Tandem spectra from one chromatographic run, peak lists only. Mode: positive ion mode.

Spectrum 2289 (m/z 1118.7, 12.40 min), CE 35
987.5 1.00, 666.6 0.49
648.4 0.36, 1054.9 0.08

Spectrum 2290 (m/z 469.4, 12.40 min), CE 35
451.2 1.00, 424.0 0.67
460.6 0.65, 352.0 0.64
441.8 0.60, 281.1 0.45
428.3 0.42, 351.0 0.40
461.2 0.29, 290.2 0.27
196.2 0.23, 453.2 0.21
373.5 0.18, 392.2 0.15
426.4 0.14, 156.1 0.13
422.8 0.12, 338.2 0.11

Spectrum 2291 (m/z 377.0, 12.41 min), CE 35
309.0 1.00, 308.0 0.28

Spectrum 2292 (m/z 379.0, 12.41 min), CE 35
311.0 1.00, 310.0 0.30
261.1 0.01

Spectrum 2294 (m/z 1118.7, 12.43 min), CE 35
1075.8 1.00, 680.0 0.55

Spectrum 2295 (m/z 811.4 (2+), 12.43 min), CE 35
737.1 1.00, 736.4 0.70
680.2 0.60, 788.1 0.23
681.0 0.18, 722.7 0.18
666.1 0.17, 1165.5 0.15
1164.5 0.14, 793.3 0.09
1065.5 0.08, 789.0 0.08
794.2 0.08, 1222.6 0.08
1221.5 0.08, 1166.6 0.08
1066.5 0.06, 802.1 0.06

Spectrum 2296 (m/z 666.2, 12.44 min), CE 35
648.8 1.00, 459.0 0.33
647.9 0.26, 364.8 0.26
486.2 0.17, 628.8 0.15
656.7 0.13, 339.3 0.10
516.7 0.10, 210.3 0.09
613.1 0.08, 473.2 0.07
485.0 0.07, 608.3 0.07
326.5 0.07, 638.5 0.07
568.1 0.06, 474.7 0.06

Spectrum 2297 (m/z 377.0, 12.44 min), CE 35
309.0 1.00, 308.0 0.33

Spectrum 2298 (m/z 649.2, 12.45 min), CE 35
437.4 1.00, 559.8 0.82
195.3 0.72, 433.5 0.54
607.4 0.53, 353.0 0.49
447.1 0.40, 535.4 0.33
504.5 0.25, 244.8 0.25
459.3 0.24, 262.2 0.20
388.3 0.13, 632.1 0.11
620.8 0.11

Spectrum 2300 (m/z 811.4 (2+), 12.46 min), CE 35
736.7 1.00, 680.1 0.42
737.5 0.17, 722.7 0.13
788.5 0.13, 1165.5 0.12
1164.5 0.12, 793.5 0.10
681.0 0.08, 666.5 0.08
1065.6 0.07, 787.8 0.06
1066.6 0.06, 1222.6 0.05
1166.6 0.05, 665.8 0.05
1221.6 0.05, 728.1 0.04

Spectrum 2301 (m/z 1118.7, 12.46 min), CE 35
649.5 1.00, 939.3 0.28

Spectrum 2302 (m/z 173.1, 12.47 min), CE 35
156.1 1.00, 132.1 0.24
155.2 0.21, 131.1 0.05
145.2 0.04, 130.3 0.04
127.2 0.02, 152.5 0.02
117.2 0.02, 89.2 0.01

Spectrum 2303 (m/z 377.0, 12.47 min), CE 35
309.0 1.00, 308.0 0.31

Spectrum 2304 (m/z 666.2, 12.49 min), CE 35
648.3 1.00, 339.3 0.94
210.2 0.78, 475.3 0.75
497.3 0.66, 649.2 0.64
487.3 0.59, 311.8 0.41
647.3 0.40, 486.3 0.36
286.8 0.35, 317.2 0.29
311.2 0.25, 535.2 0.22
608.3 0.22, 543.8 0.21
283.3 0.18, 568.1 0.15

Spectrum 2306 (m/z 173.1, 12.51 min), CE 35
156.2 1.00, 132.1 0.29
155.2 0.19, 131.2 0.07
145.2 0.06, 130.1 0.03
127.1 0.03, 117.2 0.01
59.3 0.01, 143.1 0.01
138.1 0.01, 141.2 0.01

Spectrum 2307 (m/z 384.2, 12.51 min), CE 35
132.1 1.00, 253.0 0.04

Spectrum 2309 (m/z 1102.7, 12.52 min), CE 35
666.4 1.00, 665.3 0.94
1084.6 0.47, 1044.5 0.34
485.3 0.32, 647.3 0.30
648.4 0.30, 486.3 0.23
1083.8 0.19, 607.3 0.16
892.4 0.15, 971.4 0.11
608.3 0.09, 339.1 0.09
1043.5 0.08, 893.3 0.08
504.3 0.06, 891.4 0.06

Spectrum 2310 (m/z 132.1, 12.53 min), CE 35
86.1 1.00

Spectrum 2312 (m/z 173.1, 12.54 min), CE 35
156.2 1.00, 155.2 0.21
132.2 0.19, 131.2 0.06
130.1 0.05, 145.1 0.04
117.2 0.03, 152.3 0.03
110.1 0.02, 127.0 0.02
59.2 0.02, 88.2 0.02
143.1 0.01, 153.1 0.01

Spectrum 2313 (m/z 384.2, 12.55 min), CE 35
132.1 1.00, 253.0 0.03

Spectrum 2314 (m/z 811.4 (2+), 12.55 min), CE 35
736.7 1.00, 680.1 0.43
788.6 0.18, 737.5 0.17
1165.6 0.14, 1164.5 0.13
680.9 0.11, 722.7 0.11
666.1 0.10, 1221.6 0.06
728.0 0.06, 1065.5 0.06
1222.5 0.06, 1066.5 0.05
787.9 0.05, 1166.6 0.05
793.9 0.05, 793.1 0.04

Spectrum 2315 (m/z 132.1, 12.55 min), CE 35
86.1 1.00

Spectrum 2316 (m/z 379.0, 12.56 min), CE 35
311.0 1.00, 310.0 0.31
361.0 0.01

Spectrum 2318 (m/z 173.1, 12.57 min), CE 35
156.2 1.00, 155.3 0.21
132.1 0.19, 131.2 0.06
130.3 0.04, 145.2 0.03
127.0 0.02, 117.0 0.02
152.2 0.02, 88.2 0.01
59.2 0.01

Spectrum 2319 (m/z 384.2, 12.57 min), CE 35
132.2 1.00, 253.0 0.04
316.1 0.02, 338.1 0.02
366.9 0.01

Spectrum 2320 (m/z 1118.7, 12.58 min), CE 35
680.4 1.00, 648.2 0.64
1100.2 0.57, 575.4 0.42
968.1 0.39

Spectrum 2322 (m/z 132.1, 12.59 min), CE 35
86.1 1.00

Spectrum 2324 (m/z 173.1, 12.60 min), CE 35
156.2 1.00, 132.1 0.25
155.3 0.23, 131.3 0.04
145.1 0.03, 115.1 0.02
110.2 0.02, 127.1 0.02
150.1 0.01, 117.2 0.01
130.3 0.01, 59.2 0.01
138.3 0.01, 164.1 0.01
152.4 0.01

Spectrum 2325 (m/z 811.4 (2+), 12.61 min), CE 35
736.6 1.00, 680.1 0.49
788.1 0.19, 737.5 0.18
1164.5 0.17, 1165.6 0.09
681.0 0.08, 723.1 0.08
1221.6 0.07, 666.5 0.07
722.4 0.07, 793.6 0.07
1065.5 0.06, 665.8 0.06
789.0 0.06, 1222.5 0.05
727.6 0.05, 1066.5 0.04

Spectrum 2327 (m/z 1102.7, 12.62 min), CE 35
665.3 1.00, 666.3 0.99
1084.6 0.56, 647.2 0.33
648.3 0.27, 485.4 0.26
1044.5 0.25, 486.2 0.19
892.4 0.19, 339.3 0.11
891.4 0.10, 608.4 0.10
504.4 0.10, 607.3 0.10
1083.4 0.08, 1043.6 0.08
971.5 0.08, 746.2 0.08

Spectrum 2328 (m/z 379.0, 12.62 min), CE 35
311.0 1.00, 310.1 0.41

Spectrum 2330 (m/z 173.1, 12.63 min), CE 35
156.1 1.00, 132.1 0.24
155.3 0.21, 131.1 0.05
145.1 0.04, 127.0 0.03
130.3 0.02, 143.1 0.02
150.1 0.01, 117.1 0.01
164.1 0.01, 89.1 0.01

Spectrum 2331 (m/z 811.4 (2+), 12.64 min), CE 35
736.6 1.00, 680.5 0.31
679.9 0.25, 737.5 0.18
788.2 0.17, 1164.6 0.17
722.6 0.13, 1165.6 0.10
666.6 0.08, 665.9 0.08
1065.5 0.07, 1221.6 0.06
1222.5 0.06, 794.0 0.06
1066.5 0.06, 793.2 0.05
801.8 0.05, 788.9 0.05

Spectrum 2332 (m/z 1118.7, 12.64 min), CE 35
1098.0 1.00, 956.3 0.73
1063.5 0.46, 1074.8 0.35

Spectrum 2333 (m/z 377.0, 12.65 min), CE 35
309.0 1.00, 308.0 0.31

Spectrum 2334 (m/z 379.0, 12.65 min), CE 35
311.0 1.00, 310.0 0.30

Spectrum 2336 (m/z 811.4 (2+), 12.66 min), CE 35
736.8 1.00, 680.2 0.47
737.5 0.25, 1165.6 0.17
723.0 0.14, 788.3 0.14
680.9 0.14, 1164.6 0.10
666.2 0.10, 1222.6 0.09
728.0 0.08, 793.9 0.07
1066.5 0.06, 789.1 0.06
1065.6 0.05, 667.0 0.05
1166.6 0.04, 801.8 0.04

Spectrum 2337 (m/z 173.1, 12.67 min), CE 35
156.1 1.00, 155.3 0.32
132.2 0.18, 131.4 0.08
130.3 0.04, 145.2 0.03
77.2 0.01, 127.0 0.01
99.2 0.01, 88.3 0.01

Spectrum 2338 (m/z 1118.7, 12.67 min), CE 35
985.3 1.00, 890.3 0.49
667.1 0.42, 700.8 0.37
682.6 0.23

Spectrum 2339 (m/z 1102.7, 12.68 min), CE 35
665.2 1.00, 666.4 0.91
1084.7 0.37, 647.3 0.32
648.4 0.28, 1044.4 0.24
486.3 0.19, 485.3 0.19
892.5 0.19, 1083.8 0.18
1043.7 0.10, 339.1 0.10
607.3 0.10, 608.3 0.09
487.3 0.08, 893.4 0.08
504.2 0.08, 971.5 0.07

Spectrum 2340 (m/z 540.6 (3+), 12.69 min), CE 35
736.5 1.00, 1050.6 0.89
499.2 0.87, 481.1 0.76
737.2 0.76, 583.1 0.73
404.9 0.59, 315.0 0.52
241.1 0.50, 336.2 0.41
317.8 0.41, 529.1 0.35
522.3 0.35, 727.6 0.34
513.0 0.34, 594.6 0.33
627.4 0.30, 442.7 0.29

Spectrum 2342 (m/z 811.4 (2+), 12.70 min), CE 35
736.6 1.00, 680.5 0.38
737.5 0.22, 679.8 0.21
788.2 0.20, 1165.5 0.16
722.7 0.15, 666.1 0.14
1164.5 0.10, 793.6 0.08
1065.4 0.07, 802.1 0.06
1221.6 0.06, 1066.5 0.06
789.0 0.06, 1166.6 0.05
1222.5 0.05, 728.3 0.04

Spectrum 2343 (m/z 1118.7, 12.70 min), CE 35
1035.5 1.00

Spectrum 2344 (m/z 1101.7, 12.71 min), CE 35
665.3 1.00, 647.3 0.32
1083.6 0.25, 1043.3 0.21
485.2 0.18, 607.3 0.08
891.5 0.07, 892.5 0.07
504.3 0.06, 486.3 0.06
970.5 0.04, 745.3 0.04
988.4 0.04, 339.1 0.03
632.4 0.03, 391.3 0.03
536.0 0.03, 598.4 0.03

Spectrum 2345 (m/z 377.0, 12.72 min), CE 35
308.9 1.00, 308.0 0.32

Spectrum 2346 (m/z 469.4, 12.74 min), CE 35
452.7 1.00, 276.9 0.80
379.1 0.67, 422.8 0.67
307.2 0.64, 451.1 0.36
428.1 0.32, 426.1 0.30
460.1 0.30, 284.4 0.25
374.3 0.24, 314.7 0.23
338.5 0.20, 191.0 0.19
351.9 0.18, 433.4 0.18
229.2 0.17, 469.1 0.17

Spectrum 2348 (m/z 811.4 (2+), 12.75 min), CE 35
736.6 1.00, 680.1 0.50
737.5 0.29, 788.2 0.20
1164.5 0.14, 1165.5 0.12
722.6 0.12, 793.2 0.12
681.0 0.10, 666.5 0.10
1065.4 0.08, 1222.6 0.06
1221.6 0.06, 1066.4 0.05
794.2 0.05, 728.2 0.04
665.8 0.04, 789.1 0.04

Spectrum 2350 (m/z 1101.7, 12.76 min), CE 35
665.3 1.00, 647.3 0.27
1083.5 0.26, 485.3 0.17
1043.6 0.15, 892.3 0.09
486.3 0.09, 607.3 0.08
891.4 0.07, 504.2 0.06
339.1 0.05, 988.5 0.05
970.4 0.04, 637.3 0.03
1042.9 0.03, 514.2 0.03
833.3 0.03, 632.3 0.03

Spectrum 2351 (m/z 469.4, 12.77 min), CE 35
379.0 1.00, 307.1 0.69
451.0 0.25, 406.7 0.19
289.2 0.17, 277.1 0.13
306.0 0.11, 423.0 0.10
241.2 0.07, 189.1 0.07
193.1 0.06, 195.1 0.05
436.7 0.05, 424.2 0.05
330.6 0.05, 366.8 0.04
343.5 0.04, 175.6 0.04

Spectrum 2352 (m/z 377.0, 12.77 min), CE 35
309.0 1.00, 308.0 0.30

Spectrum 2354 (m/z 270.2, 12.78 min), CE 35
252.9 1.00, 229.2 0.01

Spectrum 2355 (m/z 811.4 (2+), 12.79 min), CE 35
736.6 1.00, 680.5 0.32
679.8 0.26, 737.5 0.19
1164.5 0.16, 666.1 0.15
722.6 0.12, 1165.5 0.12
788.5 0.12, 787.9 0.10
793.6 0.09, 1065.5 0.08
1221.6 0.06, 728.0 0.05
801.7 0.05, 1066.5 0.04
1222.6 0.04, 994.5 0.04

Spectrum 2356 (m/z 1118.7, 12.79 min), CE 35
738.7 1.00, 909.4 0.59
654.2 0.17

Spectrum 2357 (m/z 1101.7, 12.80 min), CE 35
665.3 1.00, 647.3 0.29
1083.5 0.29, 485.3 0.18
1043.4 0.15, 607.3 0.11
486.3 0.08, 891.3 0.07
892.5 0.07, 970.6 0.07
339.2 0.05, 504.3 0.04
1073.5 0.03, 745.5 0.03
988.5 0.03, 391.3 0.03
598.2 0.03, 632.4 0.03

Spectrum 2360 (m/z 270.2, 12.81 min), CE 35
253.0 1.00

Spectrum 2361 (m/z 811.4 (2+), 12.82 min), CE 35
736.7 1.00, 680.1 0.46
737.5 0.18, 788.2 0.14
1165.5 0.13, 666.1 0.13
1164.6 0.13, 723.1 0.11
681.0 0.10, 793.1 0.06
722.3 0.06, 1222.7 0.05
1066.5 0.05, 1065.5 0.05
727.7 0.05, 793.9 0.05
728.6 0.05, 789.1 0.04

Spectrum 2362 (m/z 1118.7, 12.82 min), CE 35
668.1 1.00, 680.5 0.31
935.3 0.28

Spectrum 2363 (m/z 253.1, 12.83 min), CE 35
163.0 1.00, 145.1 0.49
136.1 0.48, 199.2 0.45
217.0 0.37, 127.2 0.18
91.0 0.14, 197.3 0.12
168.9 0.11, 235.1 0.10
85.2 0.09, 157.1 0.09
236.2 0.09, 73.1 0.06
207.3 0.05, 153.1 0.04
208.2 0.03, 167.2 0.03

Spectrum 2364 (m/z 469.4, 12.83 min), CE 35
379.1 1.00, 307.0 0.38
450.9 0.25, 340.1 0.20
349.0 0.10, 453.9 0.08
276.9 0.08, 331.3 0.05
243.6 0.04, 352.4 0.04
330.3 0.04, 291.0 0.04
261.1 0.04, 304.8 0.04
343.1 0.04, 374.2 0.03
351.2 0.03, 375.0 0.03

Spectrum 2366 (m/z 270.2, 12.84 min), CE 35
253.0 1.00, 229.2 0.03
251.3 0.02, 155.2 0.01
242.1 0.01, 227.1 0.01

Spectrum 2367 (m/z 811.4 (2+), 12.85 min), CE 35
737.0 1.00, 736.4 0.63
680.5 0.44, 679.8 0.30
788.7 0.27, 1164.5 0.20
1165.6 0.18, 722.7 0.15
666.5 0.15, 1065.6 0.11
801.9 0.09, 1066.6 0.09
793.2 0.08, 787.8 0.07
665.8 0.07, 794.0 0.07
1222.6 0.06, 737.9 0.06

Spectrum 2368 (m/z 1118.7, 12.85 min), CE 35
474.4 1.00, 1101.0 0.40
681.3 0.32

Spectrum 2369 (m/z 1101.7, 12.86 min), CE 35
665.2 1.00, 1083.5 0.31
647.3 0.29, 1043.4 0.20
485.3 0.16, 607.4 0.09
486.2 0.09, 892.4 0.07
891.4 0.06, 988.4 0.06
339.2 0.05, 504.2 0.04
514.4 0.04, 970.5 0.04
632.3 0.03, 536.2 0.03
637.3 0.03, 730.3 0.03

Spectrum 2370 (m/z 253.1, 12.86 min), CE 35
163.0 1.00, 145.2 0.40
136.2 0.36, 235.3 0.26
217.0 0.25, 199.2 0.23
208.3 0.20, 127.1 0.15
197.1 0.13, 212.0 0.11
169.1 0.11, 85.1 0.11
236.3 0.11, 207.1 0.08
157.0 0.07, 243.8 0.07
91.0 0.07, 224.8 0.06

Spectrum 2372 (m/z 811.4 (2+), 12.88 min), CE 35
736.6 1.00, 680.6 0.38
737.4 0.20, 679.7 0.19
788.1 0.17, 666.2 0.14
1164.6 0.14, 1165.5 0.12
722.7 0.12, 793.6 0.10
1065.5 0.09, 1221.6 0.07
1066.5 0.06, 1222.6 0.05
727.9 0.05, 1166.6 0.04
788.9 0.04, 801.7 0.04

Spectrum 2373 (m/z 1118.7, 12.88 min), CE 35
986.5 1.00, 500.2 0.65
1074.2 0.35, 666.8 0.19
962.7 0.17

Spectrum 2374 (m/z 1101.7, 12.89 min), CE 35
665.2 1.00, 647.3 0.28
1083.6 0.23, 485.3 0.18
1043.4 0.18, 607.2 0.11
486.2 0.08, 891.5 0.07
339.1 0.07, 970.5 0.05
504.2 0.05, 632.4 0.05
892.5 0.05, 536.2 0.04
745.3 0.04, 988.5 0.03
598.2 0.03, 514.3 0.02

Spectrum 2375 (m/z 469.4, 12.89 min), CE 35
340.2 1.00, 306.9 0.70
451.0 0.67, 379.3 0.58
427.5 0.38, 337.2 0.31
451.7 0.26, 352.7 0.25
410.6 0.21, 382.1 0.21
317.4 0.21, 338.2 0.20
296.1 0.18, 309.0 0.16
289.1 0.16, 265.9 0.16
411.9 0.13, 271.0 0.13

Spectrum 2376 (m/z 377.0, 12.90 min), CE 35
309.0 1.00, 308.1 0.39

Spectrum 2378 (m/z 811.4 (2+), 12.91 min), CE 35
736.7 1.00, 680.1 0.48
737.5 0.18, 1164.5 0.17
666.2 0.15, 788.2 0.14
1165.6 0.12, 722.7 0.11
793.6 0.08, 1222.6 0.07
680.9 0.06, 1066.5 0.06
788.9 0.06, 1065.5 0.06
1221.7 0.06, 727.7 0.05
1166.7 0.05, 994.5 0.05

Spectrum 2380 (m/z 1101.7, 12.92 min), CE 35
665.2 1.00, 647.2 0.31
1083.6 0.30, 1043.4 0.20
485.3 0.17, 486.2 0.09
607.2 0.09, 891.5 0.07
970.4 0.06, 504.3 0.06
988.5 0.05, 391.3 0.04
745.3 0.04, 892.4 0.04
339.3 0.03, 598.3 0.03
873.5 0.03, 874.6 0.03

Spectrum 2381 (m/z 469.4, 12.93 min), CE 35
451.0 1.00, 423.2 0.65
379.2 0.45, 306.9 0.30
340.0 0.27, 307.6 0.24
385.0 0.19, 426.4 0.17
217.1 0.17, 347.2 0.16
359.6 0.16, 448.9 0.15
441.1 0.13, 350.3 0.12
375.9 0.11, 377.8 0.11
460.4 0.10, 367.8 0.10

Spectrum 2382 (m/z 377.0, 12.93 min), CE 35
309.0 1.00, 308.0 0.29

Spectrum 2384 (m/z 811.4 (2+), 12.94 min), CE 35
736.6 1.00, 680.1 0.52
737.5 0.21, 1164.5 0.16
722.6 0.15, 788.5 0.14
680.9 0.12, 1165.6 0.12
666.1 0.12, 787.9 0.08
793.2 0.08, 1065.6 0.06
801.8 0.06, 1221.6 0.06
1222.6 0.06, 794.0 0.06
1066.5 0.05, 994.4 0.05

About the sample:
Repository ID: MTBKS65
